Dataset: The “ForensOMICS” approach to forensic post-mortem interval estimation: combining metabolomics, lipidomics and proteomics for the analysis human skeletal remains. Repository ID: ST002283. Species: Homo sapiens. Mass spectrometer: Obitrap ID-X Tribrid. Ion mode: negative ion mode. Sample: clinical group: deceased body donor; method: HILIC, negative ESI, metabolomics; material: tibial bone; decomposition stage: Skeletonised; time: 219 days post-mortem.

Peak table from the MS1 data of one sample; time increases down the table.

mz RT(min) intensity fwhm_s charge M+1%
790.500 3.45 9.9e4 11 1 29
1069.597 3.45 4.3e4 4 1 69
1099.894 3.45 3.5e4 5 - -
1088.601 3.45 2.9e4 7 - -
697.524 3.46 5.7e4 7 1 46
571.357 3.46 5.5e4 10 - -
586.420 3.46 4.0e4 5 - -
821.492 3.46 3.9e4 4 - -
503.371 3.46 2.9e4 13 - -
748.521 3.47 1.4e5 6 1 44
366.278 3.47 5.4e4 4 - -
381.311 3.47 3.0e4 5 - -
737.497 3.47 2.8e4 20 - -
702.514 3.48 8.1e4 7 1 55
747.525 3.48 7.7e4 9 - -
1085.605 3.48 7.2e4 8 1 71
668.345 3.48 6.1e4 12 1 58
1096.634 3.48 4.0e4 5 - -
767.656 3.48 3.6e4 8 - -
560.433 3.49 1.5e5 5 1 35
614.443 3.49 1.3e5 6 1 50
672.446 3.49 5.2e4 10 1 65
387.095 3.50 1.1e5 5 1 31
395.351 3.50 9.5e4 18 1 33
403.262 3.50 7.0e4 5 - -
686.468 3.50 5.6e4 5 - -
648.402 3.50 3.6e4 7 - -
716.390 3.50 2.8e4 5 - -
729.533 3.51 4.9e4 7 1 40
519.342 3.51 4.5e4 6 - -
1125.909 3.51 4.1e4 5 1 84
768.500 3.51 3.9e4 7 1 52
688.413 3.51 3.5e4 6 - -
480.440 3.51 6.6e4 6 1 43
847.507 3.51 6.4e4 7 1 47
829.534 3.51 5.9e4 7 1 44
710.394 3.51 5.5e4 6 - -
701.609 3.51 4.4e4 6 - -
983.701 3.51 3.3e4 7 - -
675.419 3.51 3.2e4 7 - -
1045.845 3.51 3.1e4 8 - -
861.501 3.51 3.1e4 9 - -
726.419 3.52 1.4e5 7 1 40
794.405 3.52 9.3e4 6 1 37
862.392 3.52 6.0e4 8 1 47
1059.861 3.52 5.2e4 7 1 79
720.404 3.52 4.2e4 8 - -
997.574 3.53 1.5e5 6 1 59
689.518 3.53 1.3e5 8 1 50
572.433 3.53 1.3e5 8 1 33
728.530 3.53 9.2e4 7 - -
779.551 3.53 7.2e4 7 1 64
1121.579 3.53 4.0e4 7 1 69
608.468 3.53 3.3e4 14 - -
539.338 3.53 3.0e4 5 - -
562.482 3.54 4.7e4 16 1 53
1021.604 3.55 1.4e5 12 1 53
427.341 3.55 8.8e4 6 1 34
839.571 3.55 4.3e4 5 - -
930.379 3.55 3.4e4 6 - -
1049.622 3.55 3.1e4 7 - -
633.435 3.56 3.4e4 6 - -
1011.572 3.56 3.1e4 3 - -
483.346 3.56 2.7e4 5 - -
409.135 3.57 3.0e4 7 - -
461.398 3.58 1.5e5 9 1 32
466.243 3.58 5.9e4 5 1 38
1083.610 3.58 3.6e4 5 1 76
516.836 3.58 3.3e4 17 - -
495.219 3.59 8.4e4 5 1 32
702.457 3.59 8.2e4 5 1 39
444.222 3.59 6.2e4 5 - -
597.482 3.59 4.5e4 5 1 58
666.511 3.60 4.2e4 5 - -
437.323 3.60 3.7e4 18 - -
397.203 3.60 3.5e4 7 - -
771.446 3.60 3.5e4 9 - -
697.407 3.60 3.3e4 33 - -
625.150 3.60 3.3e4 12 - -
375.147 3.60 2.7e4 10 - -
1019.672 3.60 2.7e4 8 - -
1161.610 3.61 5.3e4 6 - -
665.508 3.61 5.2e4 6 - -
770.445 3.61 3.7e4 7 - -
1103.692 3.62 5.1e4 7 1 55
772.374 3.63 9.7e4 27 - -
1077.676 3.63 6.5e4 6 - -
1041.603 3.63 3.0e4 9 1 64
533.455 3.63 2.7e4 8 - -
602.443 3.64 1.3e5 11 1 41
748.521 3.64 6.2e4 7 1 49
508.471 3.64 3.8e4 5 - -
819.512 3.64 3.0e4 8 - -
457.366 3.64 2.7e4 4 - -
1012.592 3.65 1.2e5 8 1 67
1040.696 3.65 5.3e4 6 1 49
875.511 3.65 5.3e4 10 1 51
1159.611 3.65 4.0e4 7 1 104
1086.703 3.65 3.3e4 6 1 58
681.478 3.65 2.8e4 6 - -
439.091 3.66 1.4e5 11 1 22
777.496 3.66 1.1e5 6 1 55
625.411 3.66 9.3e4 5 1 41
1076.673 3.66 8.1e4 7 - -
761.540 3.66 8.1e4 12 - -
597.396 3.66 7.2e4 11 - -
1023.594 3.66 4.9e4 17 - -
964.609 3.66 2.8e4 3 - -
630.475 3.66 2.7e4 10 - -
978.590 3.67 1.2e5 6 1 61
1078.674 3.67 3.6e4 5 - -
663.502 3.67 3.4e4 7 - -
1033.617 3.67 3.3e4 7 - -
1135.595 3.68 5.0e4 9 1 65
517.297 3.68 4.0e4 11 - -
1075.578 3.68 4.0e4 6 1 89
751.512 3.68 3.9e4 12 - -
951.571 3.69 1.6e5 7 1 64
915.593 3.69 1.1e5 7 1 73
601.481 3.69 6.4e4 5 1 28
421.274 3.69 5.7e4 5 1 28
879.191 3.69 3.8e4 7 1 66
774.375 3.69 3.0e4 21 - -
423.382 3.69 2.9e4 18 - -
598.398 3.69 2.9e4 7 - -
716.529 3.70 4.9e4 6 1 54
684.446 3.70 4.4e4 7 - -
605.334 3.71 4.8e4 15 - -
957.188 3.72 3.1e4 5 - -
559.470 3.73 1.1e5 30 1 46
663.401 3.73 3.8e4 7 1 45
624.420 3.73 3.6e4 8 - -
455.351 3.73 3.0e4 12 - -
835.611 3.73 2.9e4 9 - -
629.371 3.73 2.8e4 31 - -
955.187 3.73 2.7e4 4 - -
354.278 3.74 1.6e5 6 1 27
710.423 3.74 7.0e4 6 - -
997.643 3.74 3.0e4 3 - -
989.628 3.75 6.9e4 6 1 69
509.455 3.75 6.8e4 10 1 37
726.384 3.75 4.4e4 30 - -
1007.671 3.75 3.3e4 8 - -
487.414 3.76 7.4e4 8 1 38
778.410 3.76 4.1e4 6 1 51
1129.633 3.76 3.7e4 17 1 67
1074.645 3.76 3.6e4 4 - -
794.516 3.76 3.3e4 7 - -
764.576 3.76 2.8e4 21 - -
440.315 3.77 5.2e4 7 - -
638.472 3.77 3.1e4 3 - -
531.371 3.77 2.8e4 19 - -
742.544 3.78 8.0e4 6 1 41
1103.620 3.78 4.4e4 6 1 62
560.347 3.78 3.4e4 25 - -
672.415 3.78 3.1e4 6 - -
412.121 3.79 5.6e4 18 - -
534.378 3.80 5.3e4 6 - -
531.424 3.80 5.2e4 6 - -
551.368 3.80 4.8e4 7 - -
524.349 3.80 4.3e4 6 1 43
536.474 3.81 1.5e5 7 1 24
685.465 3.81 1.2e5 6 - -
809.470 3.81 1.0e5 7 1 52
519.407 3.81 8.5e4 6 1 46
712.484 3.81 6.2e4 6 - -
791.512 3.81 6.0e4 6 1 63
452.342 3.81 3.7e4 15 - -
632.454 3.82 1.5e5 6 1 42
380.294 3.82 1.0e5 6 1 35
1100.718 3.82 8.2e4 6 1 59
762.540 3.82 4.7e4 12 - -
580.456 3.82 4.5e4 6 1 54
550.483 3.82 3.7e4 32 1 47
927.532 3.82 2.9e4 10 - -
1162.616 3.82 3.4e4 14 - -
1054.712 3.83 9.6e4 7 1 70
505.330 3.83 4.3e4 6 - -
1168.704 3.83 3.8e4 7 1 65
748.431 3.83 3.6e4 9 - -
676.433 3.83 2.8e4 9 - -
557.502 3.84 1.0e5 9 1 40
1117.707 3.84 7.4e4 7 1 68
576.469 3.84 6.0e4 5 - -
738.425 3.84 5.6e4 5 - -
890.423 3.84 4.9e4 7 - -
828.393 3.84 2.9e4 4 - -
958.410 3.84 2.9e4 8 - -
553.329 3.84 2.9e4 17 - -
754.449 3.85 1.4e5 7 1 42
451.339 3.85 1.3e5 15 - -
822.436 3.85 8.7e4 7 1 45
716.442 3.85 3.2e4 8 - -
848.289 3.85 2.9e4 7 - -
840.627 3.86 2.8e4 9 - -
644.328 3.87 9.2e4 7 1 35
425.398 3.87 3.9e4 6 - -
753.534 3.88 1.1e5 5 1 51
411.382 3.88 5.9e4 8 1 27
809.433 3.88 4.7e4 8 1 70
625.550 3.88 4.5e4 6 1 54
745.427 3.88 4.5e4 8 - -
875.574 3.88 4.0e4 6 - -
566.312 3.88 2.9e4 6 - -
554.359 3.89 1.2e5 7 1 40
1197.610 3.89 8.8e4 8 1 75
743.429 3.89 4.5e4 4 - -
513.347 3.89 3.8e4 5 - -
780.302 3.89 3.5e4 7 - -
1100.624 3.90 1.3e5 8 1 60
409.367 3.90 1.2e5 16 1 37
750.542 3.90 1.1e5 7 - -
821.491 3.90 9.1e4 7 1 46
577.344 3.90 5.6e4 7 - -
712.315 3.90 5.3e4 8 1 39
442.239 3.90 4.3e4 6 - -
775.486 3.90 3.9e4 5 - -
1015.641 3.90 3.1e4 3 - -
468.328 3.90 3.0e4 21 - -
1054.623 3.91 1.3e5 15 - -
1175.625 3.91 1.2e5 7 1 65
739.512 3.91 1.1e5 8 - -
469.258 3.91 1.1e5 6 1 20
368.258 3.91 9.1e4 4 1 22
452.268 3.91 6.1e4 5 1 40
1085.640 3.91 6.1e4 6 - -
682.488 3.91 5.4e4 10 1 50
568.243 3.91 5.1e4 5 1 60
635.534 3.91 4.2e4 5 - -
957.685 3.91 4.1e4 7 - -
827.493 3.91 3.9e4 8 - -
722.486 3.91 3.9e4 8 - -
642.540 3.91 3.7e4 6 - -
444.236 3.91 3.6e4 6 - -
830.713 3.91 3.3e4 6 - -
729.503 3.91 3.3e4 9 - -
566.245 3.92 8.1e4 6 - -
1099.620 3.92 7.3e4 12 - -
689.517 3.92 4.9e4 5 - -
519.325 3.92 4.5e4 15 1 37
398.304 3.92 4.0e4 6 - -
1075.887 3.92 3.0e4 5 - -
787.664 3.92 3.0e4 7 - -
803.513 3.93 1.5e5 8 1 44
1078.637 3.93 1.1e5 14 1 81
716.628 3.93 5.4e4 12 - -
1105.867 3.93 5.1e4 4 1 80
1103.601 3.94 7.4e4 5 - -
586.449 3.94 7.1e4 7 1 36
1003.643 3.94 6.0e4 6 - -
1102.625 3.94 3.9e4 7 - -
655.387 3.94 3.2e4 32 - -
1131.883 3.94 2.8e4 5 - -
728.502 3.95 1.4e5 8 - -
568.401 3.95 9.6e4 13 - -
989.605 3.95 9.6e4 6 1 67
1073.877 3.95 7.1e4 6 1 79
1028.587 3.95 6.6e4 5 1 27
1150.594 3.95 5.6e4 5 - -
1177.632 3.95 4.6e4 11 - -
1055.622 3.95 4.3e4 8 - -
587.313 3.95 3.9e4 16 - -
1117.638 3.95 3.7e4 8 - -
690.520 3.95 3.0e4 4 - -
634.343 3.95 2.9e4 9 - -
1088.662 3.95 2.7e4 7 - -
715.625 3.96 1.1e5 10 - -
829.711 3.96 4.9e4 12 - -
618.349 3.96 3.0e4 7 - -
1171.588 3.96 2.7e4 3 - -
774.535 3.97 6.6e4 7 1 56
1004.646 3.97 5.4e4 9 - -
1104.602 3.97 4.3e4 7 - -
684.338 3.97 3.3e4 32 1 60
774.375 3.97 2.8e4 10 - -
1143.657 3.97 2.7e4 3 1 83
559.344 3.99 9.2e4 37 - -
1077.630 3.99 4.4e4 10 - -
394.273 4.00 3.7e4 7 - -
1007.672 4.00 3.4e4 6 - -
1015.626 4.00 3.2e4 6 - -
569.405 4.00 3.2e4 13 - -
727.387 4.00 3.1e4 6 - -
1190.644 4.01 6.2e4 11 1 36
433.333 4.01 6.0e4 5 - -
603.388 4.01 4.5e4 4 - -
691.453 4.01 3.7e4 10 - -
1093.660 4.01 3.1e4 6 1 57
724.809 4.01 3.1e4 13 - -
1126.639 4.01 2.9e4 12 - -
523.377 4.03 5.0e4 5 - -
511.362 4.03 2.9e4 6 - -
423.309 4.04 7.1e4 5 - -
587.429 4.04 5.9e4 7 - -
717.468 4.04 5.3e4 5 1 47
637.477 4.04 5.0e4 6 - -
425.304 4.04 4.7e4 5 - -
1001.629 4.04 4.3e4 6 1 53
745.610 4.04 4.3e4 7 1 57
669.503 4.05 1.3e5 6 1 40
1109.648 4.05 6.0e4 9 1 72
679.453 4.05 5.5e4 6 - -
459.325 4.06 1.1e5 5 1 33
1063.884 4.06 1.1e5 8 - -
757.445 4.06 7.8e4 8 1 46
456.345 4.06 5.3e4 7 1 34
890.592 4.06 4.2e4 6 - -
508.471 4.06 3.8e4 5 - -
437.340 4.07 9.3e4 6 1 36
1115.924 4.08 1.6e5 7 1 65
736.502 4.08 1.6e5 5 1 42
759.443 4.08 9.8e4 8 1 44
971.700 4.08 9.6e4 7 1 43
889.590 4.08 8.2e4 7 - -
789.502 4.08 8.2e4 7 1 38
831.549 4.08 6.1e4 5 1 36
859.498 4.08 4.5e4 6 - -
823.518 4.08 3.3e4 6 - -
623.414 4.09 5.7e4 17 - -
1075.664 4.10 1.5e5 12 1 71
549.486 4.10 7.8e4 13 - -
383.336 4.10 2.7e4 7 - -
723.449 4.11 7.0e4 3 - -
674.501 4.11 6.0e4 5 - -
729.058 4.11 4.5e4 6 - -
718.055 4.11 3.9e4 5 - -
510.370 4.12 9.3e4 7 - -
1114.639 4.12 7.4e4 17 - -
703.533 4.13 1.3e5 8 1 45
1087.893 4.13 8.7e4 7 1 80
1029.658 4.13 3.3e4 4 - -
843.549 4.13 3.2e4 13 - -
1141.940 4.14 1.4e5 4 1 74
644.453 4.14 5.4e4 6 1 50
785.459 4.14 2.7e4 7 - -
793.565 4.14 9.3e4 9 1 49
849.464 4.14 5.4e4 5 - -
861.522 4.14 4.9e4 8 1 70
850.467 4.14 4.7e4 5 - -
975.680 4.14 4.4e4 7 - -
605.442 4.14 3.3e4 19 - -
546.506 4.14 3.1e4 3 - -
815.518 4.14 3.0e4 4 - -
477.156 4.14 2.8e4 65 - -
684.337 4.14 2.7e4 5 - -
1051.633 4.15 6.9e4 10 - -
511.373 4.15 3.7e4 6 - -
462.369 4.15 3.3e4 6 1 45
469.911 4.15 2.9e4 41 - -
517.297 4.15 2.9e4 8 - -
1167.956 4.16 5.9e4 6 1 90
995.671 4.16 4.7e4 6 1 68
545.503 4.16 3.9e4 8 - -
1038.677 4.17 6.4e4 6 - -
505.330 4.17 4.4e4 15 1 41
985.643 4.18 3.0e4 4 - -
1063.663 4.19 1.1e5 6 1 72
612.428 4.19 1.0e5 8 1 56
1189.641 4.19 6.7e4 19 - -
1092.655 4.19 6.6e4 12 1 94
1169.684 4.19 5.9e4 6 1 84
1177.641 4.19 5.9e4 6 1 113
654.329 4.19 4.7e4 5 1 53
1135.665 4.19 4.6e4 8 1 57
1163.623 4.19 4.3e4 4 - -
650.459 4.19 3.3e4 7 - -
531.401 4.19 3.2e4 8 1 39
1191.648 4.19 3.0e4 9 - -
477.357 4.19 2.7e4 7 - -
561.417 4.20 1.6e5 5 1 36
537.486 4.20 1.3e5 6 - -
575.432 4.20 1.3e5 6 1 40
1025.584 4.20 1.2e5 5 - -
1123.664 4.20 8.6e4 9 - -
1052.605 4.20 7.2e4 6 - -
1080.653 4.20 6.8e4 6 1 77
1027.585 4.20 5.7e4 7 1 43
1039.681 4.20 4.4e4 7 - -
1103.600 4.20 4.3e4 5 1 63
795.687 4.20 4.0e4 6 - -
557.342 4.20 4.0e4 5 - -
642.376 4.20 3.0e4 8 - -
625.151 4.20 2.8e4 6 - -
1003.624 4.20 2.8e4 5 1 65
989.605 4.21 5.4e4 6 1 68
1091.653 4.21 4.7e4 4 - -
387.095 4.21 4.0e4 6 - -
871.179 4.21 3.9e4 4 - -
491.248 4.21 3.1e4 9 - -
917.170 4.22 6.2e4 5 1 91
920.169 4.22 3.4e4 3 - -
1047.703 4.22 2.9e4 14 - -
1061.629 4.23 1.6e5 7 1 79
583.365 4.23 9.0e4 5 1 31
1113.636 4.23 8.4e4 9 - -
1026.587 4.23 5.8e4 6 - -
1115.636 4.23 5.5e4 7 1 54
538.490 4.23 5.0e4 7 - -
1124.666 4.23 4.7e4 9 - -
1105.708 4.24 5.9e4 13 - -
